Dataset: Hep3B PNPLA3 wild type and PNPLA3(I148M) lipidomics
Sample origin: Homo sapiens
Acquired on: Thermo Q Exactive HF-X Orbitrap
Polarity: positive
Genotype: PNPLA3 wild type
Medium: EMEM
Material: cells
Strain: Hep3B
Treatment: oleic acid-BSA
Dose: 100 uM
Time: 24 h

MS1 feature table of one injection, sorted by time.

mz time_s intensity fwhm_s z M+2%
900.6816 1286 1.4e6 4 - -
1039.8640 1286 1.2e6 6 1 -
600.4672 1286 8.7e5 13 - -
725.6075 1286 8.0e5 11 - -
246.1009 1286 7.8e5 16 - -
969.8792 1286 7.3e5 4 - -
723.6011 1287 5.0e6 225 - -
836.8054 1287 3.5e6 4 1 -
996.8945 1287 3.0e6 9 1 -
563.5391 1287 1.5e6 6 1 -
1027.9113 1287 1.0e6 12 1 -
593.5499 1288 3.9e6 5 1 13
381.3512 1288 1.6e6 4 - -
730.6597 1288 1.2e6 19 - -
282.2787 1288 1.0e6 28 - -
743.6774 1288 5.9e5 12 - -
1015.8553 1288 5.5e5 6 - -
922.8422 1288 2.4e6 4 1 -
887.7467 1288 2.1e6 4 - -
565.5186 1288 1.9e6 7 1 -
980.8640 1288 1.8e6 4 1 -
759.6716 1288 1.5e6 15 - -
1317.2193 1288 1.0e6 4 1 -
271.1513 1288 9.8e5 12 - -
756.6641 1288 8.4e5 4 - -
394.3523 1288 7.0e5 10 - -
680.6363 1288 7.0e5 4 - -
708.6078 1288 6.8e5 13 - -
403.2320 1288 6.0e5 12 - -
1064.9219 1288 5.7e5 5 - -
1291.2020 1289 4.0e6 4 1 50
654.6186 1289 2.8e6 3 - -
256.2632 1289 8.1e5 12 - -
273.1845 1289 8.0e5 7 - -
1079.9437 1289 7.3e5 8 - -
211.1326 1289 6.3e5 11 - -
786.5986 1289 6.1e5 10 - -
716.5519 1289 6.0e5 4 - -
1381.2491 1290 4.7e6 4 1 66
749.6206 1290 4.2e6 4 1 -
657.5924 1290 3.5e6 32 - -
989.8470 1290 2.0e6 9 - -
615.4860 1290 7.4e5 12 - -
979.8084 1291 7.7e6 5 1 29
998.9033 1291 1.8e6 11 - -
941.8549 1291 1.3e6 5 - -
771.6756 1291 1.2e6 4 - -
950.2650 1292 5.0e6 5 - -
1000.9249 1292 4.0e6 5 1 -
968.6270 1292 3.6e6 6 - -
999.9091 1292 3.2e6 5 - -
1905.6876 1292 2.9e6 4 1 -
1925.7376 1292 2.3e6 6 1 62
239.7149 1292 2.2e6 5 - -
959.4148 1292 1.8e6 4 1 -
570.4573 1292 1.8e6 225 - -
526.4311 1292 1.8e6 208 - -
239.7222 1292 1.8e6 6 - -
384.3255 1292 1.7e6 14 - -
1691.4704 1292 1.6e6 4 1 -
1904.6921 1292 1.5e6 4 - -
239.9658 1292 1.4e6 5 - -
239.9728 1292 1.3e6 6 - -
628.4990 1292 1.1e6 17 - -
967.6100 1293 5.4e6 6 - -
665.5977 1293 4.6e6 29 - -
951.2541 1293 3.8e6 4 - -
1879.6685 1294 3.6e6 4 1 -
214.4148 1294 2.3e6 5 - -
702.5353 1294 1.1e6 35 - -
512.4154 1294 1.0e6 22 - -
302.7926 1294 1.0e6 10 - -
496.4203 1294 8.6e5 20 - -
933.3770 1295 1.7e6 3 1 -
233.4622 1295 1.4e6 6 - -
233.4688 1295 1.3e6 6 - -
438.3787 1295 1.2e6 184 - -
205.2956 1295 1.1e6 3 - -
302.7890 1295 1.0e6 10 - -
637.6233 1295 9.8e5 24 - -
663.6387 1295 9.1e5 32 - -
941.2404 1295 5.1e6 5 - -
924.5956 1295 5.1e6 6 - -
974.9086 1295 4.1e6 6 1 -
942.2600 1295 3.2e6 6 - -
925.5828 1295 3.2e6 5 - -
1852.6473 1295 2.6e6 4 1 107
684.6109 1295 2.4e6 30 - -
967.8787 1295 2.0e6 27 - -
666.6004 1295 1.9e6 19 - -
233.2112 1295 1.8e6 7 - -
233.2182 1295 1.5e6 6 - -
932.3272 1295 1.4e6 4 - -
556.4416 1295 1.2e6 27 - -
953.7925 1296 6.4e6 6 1 29
687.6299 1296 4.5e6 16 1 -
214.4116 1296 2.6e6 11 - -
702.6502 1296 2.3e6 57 1 -
701.5825 1296 1.2e6 8 - -
850.7828 1296 9.6e5 8 - -
